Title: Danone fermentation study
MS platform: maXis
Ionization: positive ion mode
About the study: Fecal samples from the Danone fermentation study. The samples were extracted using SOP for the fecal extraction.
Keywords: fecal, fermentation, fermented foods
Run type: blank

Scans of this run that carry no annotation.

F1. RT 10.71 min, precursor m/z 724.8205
81.029/531
87.044/1553
101.098/475
117.089/469
175.133/961
186.123/648
229.147/564
233.173/682
244.162/475
305.868/475
337.096/391
345.228/492
663.462/424
685.439/5244
686.375/408
686.440/1866
687.450/402
721.509/1028
722.504/626
723.177/1838
724.818/10000

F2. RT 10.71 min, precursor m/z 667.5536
81.032/792
87.046/2098
101.073/1006
117.084/750
157.124/1199
216.929/814
267.135/1157
296.963/856
309.276/835
310.322/814
311.294/1456
312.315/685
362.929/1049
384.136/707
443.349/856
603.454/600
653.642/750
664.447/900
665.104/643
665.449/1414
665.486/900
667.548/10000

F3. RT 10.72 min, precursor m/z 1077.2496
87.044/497
1053.217/336
1053.727/526
1073.255/1573
1073.750/1662
1074.250/2319
1074.757/1562
1075.265/894
1075.595/394
1075.722/10000
1077.243/9121

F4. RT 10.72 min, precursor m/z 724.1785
81.031/2067
87.045/3787
117.092/2776
175.130/2036
186.122/1464
200.121/2112
215.148/1177
233.174/1689
244.174/1659
267.176/1433
287.197/1448
305.872/1689
313.196/1538
337.112/1161
685.439/10000
686.446/3455
721.503/2262
722.510/1644
724.182/3982

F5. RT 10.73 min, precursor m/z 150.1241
120.080/123
122.094/116
134.097/208
135.105/1080
136.102/74
150.128/10000

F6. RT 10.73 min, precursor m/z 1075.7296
87.045/498
117.090/434
175.135/296
200.127/227
203.128/301
235.154/375
291.207/202
574.349/192
647.948/217
649.407/242
770.996/183
888.317/173
896.677/207
1052.700/587
1052.745/370
1053.237/345
1053.720/434
1071.783/508
1072.800/370
1073.251/1968
1073.750/2002
1075.726/10000

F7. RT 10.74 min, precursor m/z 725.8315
81.030/265
87.045/469
101.094/239
117.090/752
175.133/521
186.124/640
200.124/237
215.144/325
233.172/409
244.167/250
267.176/379
286.859/273
663.445/261
664.463/237
685.436/2267
686.443/1118
722.512/263
723.168/536
723.504/926
723.844/1684
724.178/1563
725.831/10000

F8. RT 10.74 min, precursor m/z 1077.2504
81.033/277
87.044/1163
203.120/277
533.331/235
589.886/249
1029.706/235
1052.725/483
1053.213/600
1053.715/263
1054.247/286
1073.249/849
1073.746/1824
1074.264/1890
1074.771/1763
1075.265/535
1075.722/7531
1077.243/10000

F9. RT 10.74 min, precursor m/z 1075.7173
81.033/328
87.046/1353
175.137/529
186.122/275
197.111/294
200.118/281
203.128/442
215.148/288
233.171/294
298.208/321
359.209/328
533.328/341
546.360/281
1052.715/937
1053.235/830
1053.714/462
1054.731/281
1069.714/308
1071.771/301
1073.238/2336
1073.748/1606
1075.723/10000

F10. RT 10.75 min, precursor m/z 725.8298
87.045/446
117.091/819
175.131/396
186.122/311
200.124/183
215.146/307
233.175/212
247.830/295
267.178/276
273.183/224
685.440/1686
686.439/690
687.444/370
722.511/160
722.875/176
723.166/519
723.405/160
723.488/521
723.611/166
723.842/1304
724.176/1212
725.830/10000

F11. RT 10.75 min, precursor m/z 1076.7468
87.043/452
115.071/206
117.089/247
175.131/438
186.120/224
203.125/278
389.261/224
417.252/219
677.474/183
979.657/228
1052.723/178
1053.717/452
1054.225/342
1072.776/183
1073.246/913
1073.753/795
1073.952/356
1074.256/1233
1074.766/1091
1074.933/183
1075.128/219
1076.740/10000

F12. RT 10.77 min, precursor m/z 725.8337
81.031/277
87.045/220
99.081/186
117.092/693
175.136/387
186.124/411
215.142/308
233.172/306
244.167/500
247.831/183
273.190/194
305.876/226
685.438/1617
686.442/669
706.495/191
718.846/231
722.513/228
723.162/709
723.501/938
723.846/699
724.180/1441
725.834/10000

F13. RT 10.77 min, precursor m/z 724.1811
81.029/2030
87.044/3120
99.081/1606
117.089/5288
175.133/2546
186.124/2712
233.176/3091
247.828/1909
291.216/1515
389.252/1697
587.553/1439
685.437/10000
686.444/3105
722.532/1318
724.173/5151

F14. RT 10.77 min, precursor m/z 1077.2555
76.046/159
81.031/331
87.044/235
117.088/340
175.133/520
990.731/172
1052.721/361
1053.213/193
1053.722/218
1054.240/302
1073.254/457
1073.568/189
1073.763/788
1074.043/176
1074.265/1598
1074.776/1044
1075.135/243
1075.273/1023
1075.470/310
1075.554/168
1075.729/5240
1077.253/10000

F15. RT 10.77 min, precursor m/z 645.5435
115.076/2236
117.092/2040
133.087/1908
140.978/2236
145.942/1776
158.969/2172
206.138/2368
313.168/1842
336.946/2302
337.107/8423
339.127/1974
359.226/2172
487.307/1908
506.125/1842
641.937/4736
642.400/1974
642.469/4211
642.773/2236
643.064/2368
643.493/2172
643.532/1908
645.553/10000

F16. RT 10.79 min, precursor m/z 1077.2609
117.090/219
203.127/269
235.945/173
297.196/196
417.243/150
591.399/188
679.464/150
726.189/196
777.537/181
1052.738/161
1053.234/250
1053.721/177
1073.261/735
1073.757/942
1074.260/985
1074.435/154
1074.465/154
1074.780/1530
1075.265/538
1075.601/211
1075.729/4745
1077.250/10000

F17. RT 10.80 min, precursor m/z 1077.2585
81.035/269
87.045/331
117.093/246
158.963/139
175.129/315
244.167/200
255.137/169
337.105/162
371.897/142
417.239/204
707.453/192
909.626/204
1053.224/165
1073.245/411
1073.748/673
1074.279/1277
1074.489/146
1074.788/1123
1074.979/189
1075.267/562
1075.724/3673
1077.253/10000

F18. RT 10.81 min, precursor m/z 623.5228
81.042/517
87.044/399
137.020/414
152.912/487
177.018/561
184.886/443
226.951/842
311.299/1182
318.982/443
321.333/414
337.099/502
365.135/517
455.989/739
480.253/458
519.263/414
559.511/591
582.372/561
620.383/1019
621.303/502
621.388/1093
621.421/1285
623.526/10000

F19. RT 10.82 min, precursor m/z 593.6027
90.976/388
226.953/446
242.009/317
258.880/329
309.328/2303
310.273/423
310.310/10000
311.314/3667
312.325/411
327.339/2832
328.336/1069
329.129/376
362.210/411
454.967/435
495.287/376
576.665/399
591.076/329
591.203/364
591.323/587
591.361/364
591.420/893
593.599/5947

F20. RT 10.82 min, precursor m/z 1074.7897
87.040/2380
99.081/3808
117.090/2916
157.106/3214
175.126/3214
198.122/2082
200.122/4165
226.957/3688
273.148/2261
563.949/2380
621.422/2319
711.799/2380
795.540/2082
939.958/2796
966.728/2082
1053.662/2202
1054.213/3094
1069.234/2202
1071.279/2202
1072.042/2202
1072.317/2202
1073.240/10000

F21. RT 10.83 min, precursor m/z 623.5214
175.010/338
184.888/326
207.076/396
210.122/303
216.927/501
256.243/326
280.138/408
283.321/490
297.283/478
311.297/303
337.100/408
359.185/303
373.019/338
409.264/420
421.247/303
524.324/338
556.432/303
608.783/385
620.366/2250
621.395/1492
621.485/629
623.520/10000

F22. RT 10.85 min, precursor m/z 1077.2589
81.031/215
87.045/210
99.075/201
117.090/569
302.711/167
313.213/182
331.213/177
365.146/205
545.373/201
991.560/196
998.493/186
1001.989/182
1033.871/177
1073.658/320
1073.715/215
1074.266/1462
1074.779/1190
1074.932/234
1075.271/1353
1075.411/172
1075.726/2218
1077.254/10000

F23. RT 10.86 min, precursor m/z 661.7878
157.118/1462
158.965/1277
175.142/1462
215.162/1995
251.049/904
255.062/931
292.020/1064
309.294/1969
311.296/2261
319.222/984
322.219/931
337.111/1835
338.891/958
348.877/904
551.324/1011
573.203/904
588.783/958
612.893/1117
621.878/1064
650.477/984
659.475/1170
661.787/10000

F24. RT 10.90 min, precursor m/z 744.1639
81.030/484
87.044/1814
200.123/1210
203.117/554
233.174/544
257.159/1230
259.010/453
261.166/453
296.194/494
647.418/504
725.452/453
725.500/1703
725.837/1018
726.162/444
731.152/625
734.087/524
740.509/867
741.392/665
741.998/554
742.378/645
742.512/2126
744.168/10000

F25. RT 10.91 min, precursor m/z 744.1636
81.030/549
87.043/1548
117.094/702
175.140/396
229.141/459
233.170/396
258.163/720
337.107/441
689.086/405
725.509/1188
725.851/972
726.161/522
731.490/711
740.838/720
741.178/648
741.547/603
741.853/531
742.519/3175
744.161/10000

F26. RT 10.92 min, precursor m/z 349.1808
88.049/327
90.953/357
118.969/387
132.987/357
159.051/506
173.023/402
187.972/327
193.992/357
215.137/298
217.004/432
231.013/357
240.969/298
282.039/298
287.154/312
299.229/580
303.150/342
347.072/298
347.143/327
347.181/997
347.219/685
347.241/685
349.184/10000

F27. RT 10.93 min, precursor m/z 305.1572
82.945/398
90.979/407
91.053/458
113.062/212
145.122/178
176.990/280
190.020/195
202.979/203
212.221/153
213.078/153
223.987/144
235.179/153
236.929/153
236.988/271
237.073/153
240.918/195
246.985/271
260.131/237
261.151/161
303.142/364
303.290/161
305.156/10000

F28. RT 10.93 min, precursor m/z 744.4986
81.031/435
87.044/1451
99.080/303
159.141/278
203.124/435
215.160/309
233.175/435
258.162/334
315.180/334
337.104/290
365.223/290
373.247/322
425.202/290
447.296/284
615.575/353
725.836/524
726.177/606
741.532/353
742.506/2122
742.851/3511
744.499/10000

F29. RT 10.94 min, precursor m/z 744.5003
87.043/1586
101.096/331
117.092/568
200.120/331
229.142/562
233.172/349
258.165/512
287.182/443
341.200/543
414.285/331
654.407/349
711.804/349
725.492/1230
726.167/468
731.170/412
731.474/506
741.184/456
741.484/331
742.506/2859
742.843/2123
742.996/475
744.498/10000

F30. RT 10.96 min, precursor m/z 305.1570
80.949/125
82.944/131
90.977/190
91.053/144
106.948/118
149.024/144
177.014/112
193.069/131
212.238/151
213.242/125
230.891/158
234.990/171
237.104/118
249.188/355
282.897/125
289.092/138
292.786/144
303.142/210
303.182/223
305.157/10000

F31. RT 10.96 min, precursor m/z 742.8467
87.044/3811
117.090/3149
175.133/884
203.125/958
229.142/1989
267.176/1603
287.193/1086
291.214/1362
295.857/1105
316.213/1197
475.279/1013
545.361/939
720.524/1068
725.509/921
731.486/884
739.496/1252
739.533/1362
739.667/994
740.851/1565
741.199/2725
742.848/10000

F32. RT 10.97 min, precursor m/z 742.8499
81.030/2053
87.045/2120
99.082/1697
117.092/1853
186.127/1317
203.124/1920
217.194/1094
258.165/1138
291.216/1250
325.887/1339
426.227/1697
487.330/1138
597.397/1094
655.429/1250
725.860/1205
739.000/1406
739.877/1250
740.501/1495
740.851/2834
741.197/3772
742.842/10000

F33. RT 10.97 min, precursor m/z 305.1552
91.053/635
107.966/292
113.058/212
121.103/182
139.078/161
139.108/168
175.209/248
193.121/168
203.006/168
212.232/321
213.004/190
213.217/182
214.152/336
218.909/226
238.102/182
253.921/190
260.158/197
265.054/175
301.146/168
303.144/708
303.187/277
305.156/10000

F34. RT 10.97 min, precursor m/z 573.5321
80.948/1227
90.975/936
101.067/1600
135.002/1039
158.959/790
173.077/1206
175.035/665
191.008/686
210.078/769
216.919/540
275.126/540
281.009/665
335.138/540
337.104/1310
365.139/998
372.135/1122
458.270/603
509.262/561
570.044/540
570.468/582
571.088/665
573.535/10000

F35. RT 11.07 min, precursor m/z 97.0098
88.006/2036
97.011/10000

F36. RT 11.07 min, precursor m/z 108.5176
86.009/4043
87.003/10000
88.004/1489
89.910/3049
91.051/1915
92.947/2057
95.008/3049
96.010/7944
97.010/2198
98.015/8652
99.946/1772
105.014/4751
106.015/8584
107.017/3262

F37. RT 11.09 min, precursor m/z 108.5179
81.071/309
86.007/656
86.917/384
87.004/8911
90.947/978
95.012/1807
96.009/10000
97.009/1300
98.135/347
99.948/396
104.015/656
105.015/1002
106.016/730

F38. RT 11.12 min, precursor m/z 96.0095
82.976/912
87.003/3501
87.065/647
88.931/588
94.064/941
96.010/10000

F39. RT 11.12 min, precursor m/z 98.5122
77.999/648
87.005/8433
88.004/496
90.947/1985
96.010/10000
97.009/2209

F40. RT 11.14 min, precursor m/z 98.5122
78.001/355
86.007/987
87.004/6279
88.003/457
90.951/384
95.014/310
96.009/10000
97.010/1404

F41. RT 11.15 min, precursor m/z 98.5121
87.004/7778
90.947/1382
95.009/405
96.009/10000
97.009/1196

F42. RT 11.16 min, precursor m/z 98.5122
87.004/7456
90.946/1003
95.009/349
96.009/10000
97.009/2234

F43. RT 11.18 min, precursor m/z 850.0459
245.935/388
543.962/429
563.962/434
655.979/342
675.977/1123
693.984/388
807.899/327
808.002/10000
808.998/2169
850.047/2686

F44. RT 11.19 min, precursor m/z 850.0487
175.995/303
245.934/436
247.931/422
299.924/353
431.945/353
523.958/390
543.954/358
563.969/500
655.973/312
675.979/854
807.904/454
808.002/10000
809.001/1442
850.045/2336

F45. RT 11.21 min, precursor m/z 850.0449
246.919/549
265.737/333
319.934/603
391.934/342
543.961/423
563.973/441
655.973/306
675.984/1013
807.999/10000
809.003/1855
850.044/3020

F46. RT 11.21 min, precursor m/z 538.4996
149.064/1993
279.802/1111
299.930/2157
302.852/1340
321.928/1536
339.932/1372
340.054/1340
366.048/1078
432.787/1438
432.811/1177
451.482/2517
481.745/1111
487.733/1177
498.490/9312
500.939/1111
501.721/1078
502.425/1144
507.500/10000
508.007/1569
509.988/1111
516.512/2354
519.005/1144

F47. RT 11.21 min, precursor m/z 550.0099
115.960/1066
133.969/2084
151.980/1057
184.950/374
247.930/769
453.953/443
525.998/627
526.993/10000
527.496/2537
527.991/800
528.508/305
536.999/396
537.994/825
538.491/400

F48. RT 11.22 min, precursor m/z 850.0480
245.938/474
246.925/301
431.947/378
451.958/316
563.971/417
675.984/903
808.001/10000
809.006/2140
809.996/363
850.048/3088

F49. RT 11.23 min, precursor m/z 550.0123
113.965/339
115.962/1232
117.959/366
131.973/484
133.970/3652
151.980/1458
245.937/328
247.932/463
321.934/350
421.810/323
431.503/339
470.991/1124
519.002/334
525.995/554
526.503/436
526.993/10000
527.495/2964
527.993/845
536.992/1285
537.495/527
538.006/710
538.507/1270

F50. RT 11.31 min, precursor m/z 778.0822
109.064/482
223.067/540
334.830/482
389.933/540
429.954/886
469.979/655
532.686/655
541.964/809
588.002/540
610.710/501
629.419/578
661.423/636
671.220/559
681.562/578
693.856/540
693.988/10000
695.007/1599
703.251/520
727.385/597
736.031/2812
737.043/540
778.080/1465

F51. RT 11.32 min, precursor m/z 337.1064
95.079/146
98.984/215
188.924/154
232.866/150
250.883/195
257.981/146
267.877/142
268.891/305
272.930/203
275.856/163
281.888/166
284.896/175
292.898/142
312.844/459
312.884/199
314.873/252
316.889/150
330.844/2161
332.846/163
332.886/215
333.902/154
337.105/10000

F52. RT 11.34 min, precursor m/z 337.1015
85.104/102
98.983/506
188.923/155
193.854/115
197.037/143
222.009/109
225.046/109
242.861/121
250.881/158
268.893/307
274.858/140
300.887/112
302.199/112
308.917/127
312.835/118
312.878/115
314.874/276
330.845/1428
332.881/146
334.852/124
335.119/115
337.103/10000

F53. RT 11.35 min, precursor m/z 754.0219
92.021/744
199.923/651
245.937/651
262.895/628
315.898/1558
355.908/674
366.951/721
467.927/628
469.931/861
489.735/698
496.753/674
548.705/907
579.930/814
595.508/767
605.482/698
608.696/628
667.995/767
694.765/767
695.133/790
711.803/837
711.955/10000
713.954/3999

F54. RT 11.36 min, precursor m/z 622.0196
121.101/718
168.971/718
254.924/694
290.252/670
290.930/718
326.106/861
338.112/670
391.765/646
398.369/981
431.196/670
482.671/1100
492.721/718
506.741/1077
558.176/718
560.225/646
561.702/646
563.838/646
573.737/981
579.725/765
584.192/765
596.751/814
622.028/10000

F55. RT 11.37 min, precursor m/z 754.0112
133.058/618
183.958/618
199.921/810
216.953/576
245.936/1172
415.084/597
452.690/725
530.112/725
546.836/640
564.868/618
579.920/1109
581.096/682
601.213/768
606.719/768
631.785/618
655.336/618
658.674/725
706.871/682
711.957/10000
712.955/1237
713.959/1982
754.009/1385

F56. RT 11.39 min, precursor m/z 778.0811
243.945/1696
267.943/696
357.953/609
360.254/565
409.944/1044
492.708/565
494.831/565
529.163/804
563.879/826
568.718/609
576.648/609
595.355/565
686.720/565
693.988/10000
694.995/1108
699.180/652
711.758/804
733.559/587
736.035/2869
737.049/739
756.464/587
778.084/1456

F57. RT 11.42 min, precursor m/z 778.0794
240.210/858
244.934/1815
340.732/1023
429.945/1155
449.964/1453
493.657/1023
514.698/891
562.461/858
583.677/891
640.373/891
646.285/1056
693.790/891
693.989/10000
694.128/957
694.993/3301
723.323/924
727.720/990
728.123/891
736.049/4192
740.465/1089
740.967/891
778.088/4126

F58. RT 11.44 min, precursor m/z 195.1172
89.060/4202
116.986/924
118.917/1848
135.045/1344
136.928/1177
147.024/1177
168.962/966
170.911/3320
170.973/2269
171.919/1177
171.960/2522
172.953/1302
173.945/1008
173.976/1050
178.960/1512
180.093/1008
180.943/1848
188.922/10000
188.996/966
190.966/1512
190.985/1135
191.022/1681

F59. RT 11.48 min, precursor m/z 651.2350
105.032/850
132.025/997
149.051/909
169.045/850
208.859/645
286.021/792
337.062/1995
337.102/10000
338.107/2844
403.798/645
424.753/880
480.720/1085
490.781/1261
522.755/704
522.922/821
531.470/704
562.174/645
562.641/792
599.193/792
601.694/762
606.455/645
628.434/792

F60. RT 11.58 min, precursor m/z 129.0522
79.022/2959
83.085/3469
85.063/2959
86.995/2856
90.948/3164
111.048/2347
111.971/5308
113.062/2041
113.960/2142
116.987/2754
117.033/2959
117.977/2142
118.965/2959
119.015/3264
119.979/3469
120.024/1632
129.050/10000

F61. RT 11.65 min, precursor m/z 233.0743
84.961/1715
90.112/3714
105.039/2953
114.993/2763
146.049/3238
146.978/2190
161.081/3523
167.953/2096
170.912/2381
175.117/3523
181.046/3238
187.004/3714
199.924/3523
201.932/6095
207.048/3620
208.932/2096
209.064/4955
211.941/10000
215.022/8191
221.076/2953
222.955/3620
229.948/2572

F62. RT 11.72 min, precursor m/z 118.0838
76.934/692
85.007/815
118.085/10000

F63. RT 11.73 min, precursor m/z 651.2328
105.033/1085
127.036/531
149.061/670
257.994/554
274.739/554
329.891/831
337.013/970
337.105/10000
338.112/3787
339.100/739
365.149/531
435.810/485
444.783/577
476.395/854
481.728/485
553.837/577
558.830/485
564.700/485
585.707/485
588.904/646
631.531/554
637.555/508
